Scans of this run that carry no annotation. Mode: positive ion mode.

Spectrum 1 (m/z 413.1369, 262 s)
strong (>30%): 142.9384
medium (5-30%): 164.1636 351.1606 237.8810 199.1532 197.1301 278.2794 293.8969 364.8698 404.0059 254.1932 299.1894 228.1303 320.8633 146.1085 182.1103 252.0787 301.1023 411.0844 251.1833 357.2276 297.0941 356.1757 204.0355 352.1773 413.1388 272.2065 318.0983 340.3082 253.1964 156.0911 156.9582 244.9372 326.0083 147.8499 347.1909

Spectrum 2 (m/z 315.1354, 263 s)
strong (>30%): 315.1326
medium (5-30%): 231.1098 287.1293 85.0275 115.0651 255.0857 171.0884 151.0725 185.9755 134.0611 239.0798 297.1215 97.0644 143.0318 173.0934 186.0843 168.0573 298.1026 298.1248 299.0345 197.9511 140.0688 257.9483 275.1320 145.0498 190.0886 228.1232 242.8624 302.1506 189.0930 113.0954 136.0755 212.8243 84.0796 99.0416 134.0927

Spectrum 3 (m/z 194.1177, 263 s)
strong (>30%): 194.1193
medium (5-30%): 135.0463 148.0521 181.0809 128.9645 188.9581 137.0231 152.0803 172.9852 104.9870 152.9540 122.0677 127.0270 172.9027 135.0004 89.0515 171.0253 177.0528 178.0229 149.9933 121.0641 107.9310
weak (<5%): 138.0643 109.9258

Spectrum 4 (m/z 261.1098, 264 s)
strong (>30%): 261.1132
medium (5-30%): 185.9831 211.1010 82.0304 204.9448 195.1115 194.9828 176.9762 208.0208 174.9610 135.0024 238.0409 153.0534 201.1503 130.0503 217.1293 259.1003 80.9458 161.9721 237.0230

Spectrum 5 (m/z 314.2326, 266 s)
strong (>30%): 314.2338
medium (5-30%): 85.0274 255.1564
weak (<5%): 202.1076 151.0007 183.1033 115.0736 135.1142 198.1141 117.0482 144.0990 107.0860 77.0060 293.0506 173.1293 224.9803 212.0911 250.9357 253.1157 104.1060 184.0943 291.1059 163.1181 286.2813 295.1872 241.1691 85.0658 297.3208 265.9653 101.0496 254.9350 256.1736 121.1022 184.0718 85.9074 86.0326

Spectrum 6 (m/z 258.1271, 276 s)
strong (>30%): 211.0759
medium (5-30%): 212.0783 213.0824 164.0556 165.0698 163.1525 122.9482 139.0539 187.9170 146.9489 82.9800 166.9478
weak (<5%): 156.0959 168.0585 134.0251 221.7662 234.0405 241.0160 210.0621 151.0520 193.0720 218.9904 152.0630 236.1195 156.9470 209.0894 140.0002 182.9164 211.0363 200.1821 127.0966 195.1687 80.9466 221.1027

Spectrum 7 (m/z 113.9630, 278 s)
strong (>30%): 113.9626
medium (5-30%): 90.9461

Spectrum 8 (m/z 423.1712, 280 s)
strong (>30%): 207.0936
medium (5-30%): 192.0781 173.0640 348.0650 180.0775 421.2272 339.9949 407.1627 328.1074 281.0977 142.9978 264.9548 235.0951 377.1497 244.8634 405.1726 340.8367 254.9836 353.0222 358.0041 189.0124 205.0741 309.1545 163.1517 335.9986 356.2064 201.0431 208.0982 378.1911 284.8424 312.9858 385.2264 206.0886 315.0922 323.0148 385.1278

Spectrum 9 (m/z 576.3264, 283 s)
strong (>30%): 184.0746 104.1071 540.3173
medium (5-30%): 541.3206 454.2876 475.2668 123.0814 519.3002 226.0815 238.0596 340.0978 387.0322 574.2498 116.0681 151.0033 408.1892 560.3237 98.9743 225.1110 273.1177 360.1600 515.9032 217.0167 201.0009 123.1230 503.0220 402.2643 573.3122 463.2529 475.1639 485.0274 554.8499 244.9665 465.2428 479.0972 89.0620

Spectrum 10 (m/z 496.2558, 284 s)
strong (>30%): 320.2217
medium (5-30%): 321.2320 496.2536 123.0426 305.9866 173.0727 134.9998 198.0916 493.2346 281.2461 228.9738 339.0900 98.0615 227.0986 304.9370 459.2878 301.2079 311.1483
weak (<5%): 414.1651 352.7821 435.2121 454.9739 83.0833 124.9403 323.2061 373.0662 315.0436 337.2021 210.1822 351.2122 255.8351 348.9268 415.2115 416.1345 268.7502 362.8641

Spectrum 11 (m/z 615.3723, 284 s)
strong (>30%): 385.3126 403.3203 579.3586 386.3001 184.0753
medium (5-30%): 256.1029 404.3261 189.0568 368.2915 321.2553 597.0469 236.1811 266.0246 135.1208 422.8399 239.1707 80.9474 137.0185 256.1804 237.1031 161.1292 327.1252 169.1181 213.1635 214.1729 385.1874 129.0884 131.0329 299.0632 95.0847 187.1161 299.0919 464.4215 571.0002 139.0732 212.9376

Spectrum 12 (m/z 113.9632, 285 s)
strong (>30%): 113.9632
medium (5-30%): 90.9521 95.0469

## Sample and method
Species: Homo sapiens
Mass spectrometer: maXis 4G
Preparation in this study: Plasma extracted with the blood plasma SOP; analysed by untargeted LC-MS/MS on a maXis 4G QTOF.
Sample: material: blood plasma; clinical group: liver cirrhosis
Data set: Nobel twin study blood plasma
Tags: blood, serum, twins, NAFLD, Cirrhosis
